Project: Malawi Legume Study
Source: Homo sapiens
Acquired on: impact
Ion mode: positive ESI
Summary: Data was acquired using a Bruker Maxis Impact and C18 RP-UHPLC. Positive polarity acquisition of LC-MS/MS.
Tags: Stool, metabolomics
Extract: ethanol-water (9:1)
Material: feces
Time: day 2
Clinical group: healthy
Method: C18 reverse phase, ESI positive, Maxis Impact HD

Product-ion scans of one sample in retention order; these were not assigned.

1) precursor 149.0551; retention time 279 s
77.0414:4;84.0448:6;96.9934:3;99.9902:16;105.0334:100;106.0348:6;112.9138:9;128.9895:4;131.9537:3

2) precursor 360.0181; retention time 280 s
85.0638:6;105.0301:8;131.0718:6;150.9797:6;163.0400:10;163.0731:100;164.0789:20;164.1071:8;204.9633:6;212.1496:6;247.1658:7;248.9375:7;252.1257:6;279.9756:7;288.7294:8;334.7437:8;337.0012:8;358.1840:8

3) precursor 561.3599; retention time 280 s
89.0597:6;105.0329:7;127.0379:6;127.0944:6;142.9321:10;157.1286:10;167.0345:6;213.1710:7;261.0429:6;283.0273:6;293.2784:6;311.1117:7;337.1096:18;400.0935:8;469.5672:9;488.0745:7;503.1274:7;561.3580:100

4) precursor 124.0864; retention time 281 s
84.9586:6;124.0847:100

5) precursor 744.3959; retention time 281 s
127.0379:15;146.0623:23;147.0701:10;177.0582:8;192.0625:48;271.1692:8;275.9765:8;303.0405:8;318.0970:10;333.1164:8;336.1064:100;337.1141:17;355.2562:8;365.1384:9;371.0648:7;664.0782:8;726.3777:16;726.4207:11

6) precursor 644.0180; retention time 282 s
161.0459:9;189.1651:9;256.0424:9;337.1060:22;353.2037:11;366.1620:9;389.0940:11;431.9770:10;435.9912:10;496.9789:11;501.9582:9;510.8984:9;539.4662:13;553.6967:9;565.4996:9;640.9968:20;641.3298:14;644.0126:100

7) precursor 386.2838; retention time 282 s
96.0878:8;98.1098:9;114.0534:9;123.1177:8;142.0470:8;151.0500:8;161.1358:15;163.1501:10;165.1658:12;181.0065:8;183.1632:10;189.1689:9;226.0195:8;299.1655:9;303.0368:11;303.0751:9;334.0979:13;386.2885:100

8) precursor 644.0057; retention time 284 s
149.0593:27;164.9822:10;264.8542:9;323.0245:8;334.0899:9;351.0686:8;355.2375:8;369.1943:8;388.1783:9;429.7254:8;466.0707:8;488.8856:8;489.2141:8;503.6572:9;507.8760:11;640.9957:18;641.2554:12;644.0128:100

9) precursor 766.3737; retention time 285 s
193.7987:9;197.0130:9;271.0085:8;302.0331:12;324.1223:10;329.0719:11;337.0960:8;349.1960:8;405.9213:8;406.0555:8;407.0638:9;407.2766:8;480.9237:14;562.0186:8;621.9236:11;647.1182:9;745.9128:8;766.3805:100

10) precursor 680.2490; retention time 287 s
239.0880:1;243.0988:4;257.0842:2;337.1030:49;338.1077:11;339.1225:1;365.0638:4;365.1343:100;365.2743:1;366.1377:23;367.1450:3;368.1464:4;378.0905:1;391.0832:1;450.0389:1;558.6933:2;571.5869:1;677.0300:2

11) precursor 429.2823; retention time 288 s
163.0202:7;189.0119:8;197.0186:12;201.0538:7;237.0410:7;264.9363:9;281.1369:7;285.0931:6;287.0699:7;307.9726:8;324.2208:9;348.0807:7;382.0163:7;387.2477:7;406.2119:6;427.1007:8;427.3017:7;429.2826:100

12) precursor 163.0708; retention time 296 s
95.0483:5;105.0069:9;105.0340:75;106.0245:5;106.9301:8;107.0608:5;121.1022:8;139.9673:7;143.0376:7;150.9886:4;151.0493:10;158.0498:9;159.0282:5;163.0745:100

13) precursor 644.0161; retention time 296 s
110.0727:5;149.0594:16;335.0714:5;337.1048:10;338.1089:7;346.1103:8;349.2107:6;367.0143:7;390.0962:10;408.0591:8;430.0351:5;434.0922:6;482.0354:6;489.3213:8;518.0001:5;582.2387:6;602.0248:7;644.0082:100

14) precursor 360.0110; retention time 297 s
105.0349:19;114.9808:5;163.0744:100;164.0797:11;187.1127:7;203.1080:7;209.1594:11;245.0775:7;257.1375:6;257.9550:6;285.0099:7;295.1635:11;309.3637:6;315.0916:7;317.0560:10;333.0433:5;349.1378:6;358.1745:6

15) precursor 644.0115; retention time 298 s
237.1039:8;240.0612:8;283.0321:13;312.1894:7;337.1068:20;337.1331:9;338.0631:9;338.1031:17;344.9363:7;417.0732:9;528.1471:8;549.0977:11;560.5126:9;621.8614:8;641.0009:25;641.3181:13;642.3325:9;644.0106:100

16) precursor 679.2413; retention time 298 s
160.9858:2;181.0084:2;203.1402:1;250.9054:2;256.9819:2;295.1515:2;337.1046:70;338.1076:13;339.1210:3;358.0209:1;365.1358:100;366.1385:30;367.1461:6;456.1041:2;463.9865:1;575.4436:1;617.0360:1;645.1874:1

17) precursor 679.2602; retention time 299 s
243.0997:2;326.1639:2;337.1044:42;338.0540:1;338.1112:12;362.0519:1;365.1355:100;366.1399:29;367.1001:1;367.1421:4;367.2017:2;370.2309:1;475.1071:1;493.0521:1;551.9915:1;596.0622:1;602.0171:1;622.0278:2

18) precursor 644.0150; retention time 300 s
139.0815:8;149.0594:7;173.1168:6;211.1256:6;224.9929:6;253.1302:7;266.0165:7;267.0498:10;272.9355:6;283.0716:6;327.1592:6;331.1133:8;486.2077:9;518.0165:11;554.9916:6;627.5237:7;641.0225:7;644.0155:100

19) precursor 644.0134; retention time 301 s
111.1244:5;136.0906:6;149.0573:16;187.1388:7;214.1591:7;245.2088:6;264.0833:6;281.0663:7;297.2382:5;318.1654:5;337.0990:6;359.2469:6;437.1916:12;508.5830:7;641.0084:6;641.5062:11;642.1949:5;644.0074:100

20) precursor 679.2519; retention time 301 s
243.0971:2;253.1416:1;275.9019:2;324.2114:1;336.6727:1;337.0591:4;337.1032:62;338.1091:10;339.1098:2;365.0477:3;365.1363:100;365.1838:3;366.1392:27;367.1435:5;437.1962:2;445.9011:1;626.1087:1;674.0035:1

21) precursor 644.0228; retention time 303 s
149.0574:52;197.0115:78;307.0134:49;331.1366:45;337.1000:93;341.6713:46;353.8763:51;365.1338:74;410.8937:49;440.9130:49;542.1714:42;562.2249:42;586.1545:43;591.9807:46;602.0249:100;603.1487:42;613.3911:52;641.0089:88

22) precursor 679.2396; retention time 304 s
163.0404:1;261.2201:2;267.1861:1;307.0689:1;337.1029:60;338.1035:8;339.1116:2;352.6571:1;353.2757:4;354.2664:2;365.0699:3;365.1355:100;366.0962:2;366.1399:22;367.1436:4;538.9817:2;661.2241:1

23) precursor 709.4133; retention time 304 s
142.9587:9;155.0855:9;160.0469:8;195.0296:9;337.1108:19;348.1071:10;365.1329:100;366.1362:30;371.3257:9;403.1782:13;413.3049:31;477.2195:9;490.8225:9;499.2137:10;516.5487:13;566.0425:9;680.8899:9;688.9888:9

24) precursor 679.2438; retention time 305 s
243.0994:1;286.2697:1;337.1058:38;338.1097:8;339.1161:2;353.2727:2;354.2690:2;365.0377:1;365.1355:100;366.1400:17;367.1397:3;367.1874:1;595.0448:1

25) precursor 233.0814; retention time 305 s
131.0008:54;133.0333:52;165.0703:40;189.0404:52;191.9327:42;209.7823:81;215.0173:54;218.0622:100;228.9482:48;231.2511:46

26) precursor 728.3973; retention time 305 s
109.0290:15;127.0414:19;146.0596:51;174.0566:15;182.0490:13;192.0636:100;217.0680:15;300.1527:14;318.0971:55;319.0952:17;336.0611:14;336.1048:91;337.1054:32;407.0561:22;584.2543:14;622.0228:14;661.4482:14;710.3853:13

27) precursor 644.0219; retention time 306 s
122.0665:71;157.0994:66;190.8690:74;270.9818:66;311.1982:74;313.0798:66;332.1559:100;348.9206:74;392.3144:76;446.2349:84;454.2568:66;485.0571:68;519.0599:95;520.2104:84;622.3442:74;628.3339:66;640.9838:66;641.5023:66

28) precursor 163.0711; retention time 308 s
77.0398:10;105.0334:100;122.0727:16;123.0717:11;124.0721:9;126.0448:13;131.9314:17

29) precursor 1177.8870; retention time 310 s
175.1472:2;181.1223:1;195.1378:2;215.1785:2;221.1538:1;247.1699:1;275.2000:2;339.2692:3;357.2785:100;358.2818:26;359.2842:3;375.2890:9;376.2908:2;393.2979:1;767.5826:1;785.5930:26;786.5973:12;787.5989:4

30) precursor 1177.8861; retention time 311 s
175.1476:2;181.1217:2;195.1363:2;201.1646:2;229.1936:2;275.2019:2;339.2664:4;357.2781:100;358.2817:29;359.2833:3;375.2898:13;376.2912:2;393.3026:2;749.5690:2;767.5887:1;785.5934:35;786.5968:20;787.5965:5

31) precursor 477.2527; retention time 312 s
394.0339:6;395.2254:16;402.1754:6;413.1703:7;413.2309:27;414.2412:7;415.2707:6;420.7609:6;430.9883:7;431.2408:37;431.3833:6;437.0893:6;449.2099:13;449.2569:100;450.2570:25;451.2527:10;467.2799:22;468.2747:22

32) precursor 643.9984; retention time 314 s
149.0583:100;157.0487:40;163.0306:35;215.1319:40;242.0792:52;268.0569:41;275.0861:35;277.0957:35;281.1181:36;337.1087:52;365.1233:36;397.1306:49;398.9435:44;417.0910:35;489.2161:66;576.0156:38;622.0408:51;641.0056:68

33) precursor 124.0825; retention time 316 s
84.9569:8;97.0783:5;121.9542:3;124.0860:100

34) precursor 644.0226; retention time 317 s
149.0605:100;150.0701:58;186.0068:41;318.9701:49;327.1821:41;334.0915:39;337.1079:49;351.1379:68;361.0515:55;388.1312:49;391.3045:38;483.5710:45;570.4124:55;604.0215:41;616.0582:39;623.3510:45;637.8890:45;640.8419:38

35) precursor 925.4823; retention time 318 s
228.0815:5;247.0205:6;247.9354:9;249.9006:5;337.1074:9;385.1330:7;406.1092:7;499.1148:5;552.1991:5;625.2467:5;677.9744:7;741.0201:5;784.4567:5;790.0029:6;922.0053:100;923.0178:25;923.1312:6;925.4712:57

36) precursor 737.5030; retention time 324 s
117.0915:2;175.1228:2;187.0750:2;254.0534:2;270.0460:2;289.1786:2;311.0038:2;316.0974:2;319.9899:2;330.9072:2;330.9403:2;407.2482:2;411.6501:2;426.2341:2;428.1947:2;441.2038:2;644.0119:3;737.5036:100

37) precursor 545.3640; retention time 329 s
105.0293:9;109.1058:11;121.1035:12;137.9989:8;149.0594:16;169.1114:8;251.1812:9;308.9554:9;337.0999:64;338.1153:26;427.2431:10;488.1497:9;500.0411:10;503.3130:10;513.9630:10;528.7070:11;531.0753:8;545.3639:100

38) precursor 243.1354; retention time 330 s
112.0512:6;155.0134:6;177.9778:7;186.1021:5;190.0588:7;197.0528:7;197.1902:5;202.1275:6;216.9190:9;220.9909:7;221.0459:7;225.1183:5;243.1342:100

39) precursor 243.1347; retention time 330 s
82.0285:6;105.0310:5;119.0847:6;138.0641:9;178.0118:5;178.9851:5;205.9085:5;207.1125:4;209.0039:6;218.9869:4;222.0081:5;230.0807:8;240.0095:6;243.1358:100

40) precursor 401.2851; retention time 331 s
80.9288:9;100.9416:9;115.9606:8;133.0641:8;133.9702:33;140.0718:11;140.9967:11;145.0276:8;149.0610:14;163.0784:11;269.0130:8;339.0789:11;357.9811:11;366.9930:13;377.0104:8;389.0555:9;399.3083:38;401.2898:100

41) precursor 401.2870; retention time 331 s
81.9756:7;98.9774:7;133.9702:8;149.0601:18;160.9881:7;163.0734:9;205.0209:7;215.0206:7;346.9888:8;353.1842:7;356.9902:12;367.0003:15;377.0054:15;378.0119:10;382.0137:9;399.0682:12;399.3127:13;401.2870:100

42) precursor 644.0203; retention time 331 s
149.0574:44;215.0246:63;227.1215:54;247.9369:56;265.2711:52;327.2508:50;334.9765:100;335.1901:57;337.1017:100;338.0832:44;357.0873:54;396.0119:46;396.2025:44;415.2236:44;500.1879:48;516.2000:59;537.0157:56;642.3566:44

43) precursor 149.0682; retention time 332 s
105.0095:8;105.0331:100;105.9903:11;121.0261:7;123.9533:6;124.0292:7;132.0056:7;140.0633:7

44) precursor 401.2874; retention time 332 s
97.0642:5;115.9632:10;160.9807:5;187.0826:5;190.9451:5;215.0244:11;228.9757:5;229.9142:6;246.9826:8;287.0949:5;327.9631:6;338.0001:5;357.0028:12;376.9998:15;382.0139:8;399.0800:14;399.3024:14;401.2853:100

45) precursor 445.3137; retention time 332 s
136.0691:8;183.0420:8;191.8563:11;213.0758:9;215.0178:8;259.0368:13;295.2440:13;300.0327:15;342.0901:13;363.2853:10;395.3398:9;399.2298:8;416.9925:8;417.9835:9;429.3384:10;443.3381:10;443.4156:10;445.3162:100

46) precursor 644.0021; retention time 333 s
82.0253:7;113.9644:6;281.1086:6;302.9236:6;327.1449:12;329.2288:8;335.1020:5;337.1123:12;342.0903:6;377.2678:6;383.3342:5;393.9293:8;546.0228:6;576.0218:5;583.2322:6;600.5178:6;612.5550:7;644.0072:100

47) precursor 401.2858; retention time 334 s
133.9679:17;212.9301:7;215.0190:12;225.2029:9;240.0883:10;246.9238:9;251.1203:9;276.0915:7;311.9404:8;314.9277:7;353.3675:8;356.9910:11;367.0001:30;369.0206:13;398.0762:7;399.0911:12;399.3048:41;401.2862:100

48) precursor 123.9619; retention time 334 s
83.0473:27;92.9316:29;112.0409:37;113.9631:100

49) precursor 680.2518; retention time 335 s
161.0152:1;169.0779:2;172.9181:2;179.0166:1;231.0084:3;318.1282:1;328.0562:2;337.1045:50;338.1071:17;339.1053:1;341.0126:1;365.1348:100;365.3703:2;366.1414:29;367.1449:3;456.8756:2;492.9418:1;605.9284:2

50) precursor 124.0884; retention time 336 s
83.0614:2;84.0576:2;107.0604:2;113.9678:2;119.0319:2;124.0870:100

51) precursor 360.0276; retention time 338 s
99.1234:8;105.0309:15;133.0648:6;135.0021:7;139.1074:6;144.0969:6;163.0741:100;164.0751:11;190.1367:6;255.1773:8;257.9342:6;258.1271:5;295.9486:6;307.9969:9;321.1834:6;337.1785:8;344.1676:6;358.2721:11

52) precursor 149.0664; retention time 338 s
77.0330:6;95.0498:6;105.0340:100;106.0358:6;124.9653:5;130.9660:8;131.9981:7;133.0392:5

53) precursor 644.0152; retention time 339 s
125.0948:9;160.0045:8;165.0900:9;177.0887:8;183.0162:8;214.1125:11;219.1001:8;282.0692:10;337.1033:15;403.1665:9;499.0066:8;562.9177:9;582.0162:8;585.1499:9;586.0948:9;625.2835:8;632.3192:9;644.0181:100

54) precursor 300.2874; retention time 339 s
81.0693:8;83.0815:9;95.0847:17;160.9900:7;183.0389:8;211.1230:8;223.9310:7;240.2742:8;250.0434:13;254.2888:8;264.2582:8;265.9828:8;270.2803:10;282.1055:11;282.2794:100;283.2804:25;285.0699:9;300.2858:67

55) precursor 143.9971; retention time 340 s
84.9594:3;85.0422:10;88.0887:3;121.9666:100;122.9911:8;125.0744:3;131.9560:9;142.0338:4

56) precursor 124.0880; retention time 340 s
83.0613:3;84.9583:2;99.9477:3;113.9620:1;124.0861:100

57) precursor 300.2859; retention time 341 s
83.0824:7;95.0840:8;105.0345:8;117.0722:9;135.0893:7;172.9481:9;177.0893:5;197.0149:6;208.0240:6;254.2932:6;270.2357:5;270.2832:23;282.2817:15;283.0253:6;283.2825:16;284.3007:21;289.9513:9;300.2871:100

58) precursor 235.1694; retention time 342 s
86.0951:6;109.0770:5;125.0294:7;125.0857:8;166.9013:7;175.0430:6;175.0745:6;178.9872:5;179.1045:13;181.0285:5;185.0615:7;187.9523:6;192.9439:5;202.0746:8;212.9858:5;219.0983:6;231.2486:6;235.1703:100

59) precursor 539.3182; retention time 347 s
142.0255:4;177.0294:7;184.0165:4;197.0119:5;204.0891:7;245.0486:4;295.0951:4;318.9014:4;337.1041:14;341.1695:4;381.0171:5;388.2408:5;392.9407:4;396.0816:4;416.0797:4;499.0355:5;504.2914:4;539.3157:100

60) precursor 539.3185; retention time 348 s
194.9191:10;311.8820:9;322.9945:7;419.1230:9;452.9727:7;455.1008:12;459.1081:7;477.9212:7;487.5532:9;492.5123:8;500.9975:7;503.3138:7;505.0168:8;513.2241:9;513.9708:12;524.1402:7;537.4144:11;539.3201:100

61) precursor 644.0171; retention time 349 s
121.1009:9;149.0382:9;161.0091:11;171.0172:9;184.9426:8;245.9505:10;290.9491:9;310.1071:11;337.1029:25;365.1385:16;399.9396:9;422.1133:9;462.0020:10;473.7188:10;556.6038:9;577.2584:12;632.0344:11;644.0116:100

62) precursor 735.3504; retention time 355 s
146.9819:11;157.0074:4;321.1486:9;337.1028:8;355.2188:5;365.1259:4;383.2402:4;420.1331:4;420.1833:4;421.2328:100;422.2092:6;422.2409:16;423.2271:4;425.8020:4;460.2470:4;496.1510:4;576.0369:5;651.2441:6

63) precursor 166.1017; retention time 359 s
84.0462:7;84.9599:19;102.9690:6;121.1022:6;124.0862:81;125.9565:7;125.9862:8;126.0895:7;133.0402:6;138.1007:5;143.9799:5;143.9965:6;151.0128:6;155.0329:6;162.0047:14;166.0982:100

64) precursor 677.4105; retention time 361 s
278.1272:1;279.2317:1;289.7117:1;308.8298:1;337.0336:3;337.1042:54;338.1055:7;364.1315:2;365.1369:100;366.1385:23;366.1897:1;367.1317:3;399.0890:1;417.0815:1;464.4929:2;476.8854:1;631.4000:4;677.4106:12

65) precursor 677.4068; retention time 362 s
87.0429:1;139.0683:2;212.7716:2;246.0991:2;257.1072:2;289.0076:1;337.1042:59;338.1063:14;339.6793:2;365.1367:100;365.9909:3;366.1389:12;367.1425:3;371.9506:2;507.1216:2;573.3505:2;666.8672:2;677.4115:15

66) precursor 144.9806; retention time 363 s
121.9664:100;122.9705:7;123.9632:7;124.0774:2;131.9609:16;144.9812:39

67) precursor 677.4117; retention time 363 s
163.0716:2;167.0733:2;313.1438:3;337.1040:58;338.1054:13;339.1158:3;365.1346:100;366.1400:19;367.1398:3;399.4905:2;419.0369:2;435.1806:3;545.9637:2;573.3606:2;587.0228:2;631.4113:4;632.3303:2;677.4086:16

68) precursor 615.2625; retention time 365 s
182.9684:7;203.9756:9;208.9849:7;210.9110:7;212.9804:7;245.9368:18;248.9165:10;252.9274:8;271.9357:7;274.8745:7;287.9539:8;311.9599:8;337.1067:100;338.1035:29;383.0187:7;493.9452:8;580.0298:8;601.1316:8

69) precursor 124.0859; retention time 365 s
81.9556:2;83.0575:3;84.0553:2;124.0870:100

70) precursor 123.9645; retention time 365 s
83.0601:21;84.0434:22;107.0577:15;110.0348:23;115.9638:14;120.9575:13;122.0591:22;123.9642:100

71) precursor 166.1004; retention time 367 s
84.9592:13;87.9574:6;105.0387:7;124.0854:100;125.0682:22;143.9844:8;149.0667:7;152.0760:7;154.0776:8;162.0071:13;166.0984:75

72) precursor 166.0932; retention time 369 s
83.0621:10;84.9593:35;107.0418:7;107.0569:7;119.0593:7;120.9832:15;121.0628:6;124.0865:100;125.0688:16;125.0895:5;125.9826:6;144.9723:6;154.0177:8

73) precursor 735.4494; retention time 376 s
213.1080:5;337.1109:6;342.9960:6;361.9832:5;365.1310:7;419.1920:6;420.0446:7;496.3117:8;590.3208:5;591.2318:6;606.8843:7;659.1762:6;689.3121:5;689.4286:6;690.4433:7;732.5090:6;732.5781:6;735.4523:100

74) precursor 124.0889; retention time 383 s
90.9463:3;113.9602:2;124.0866:100
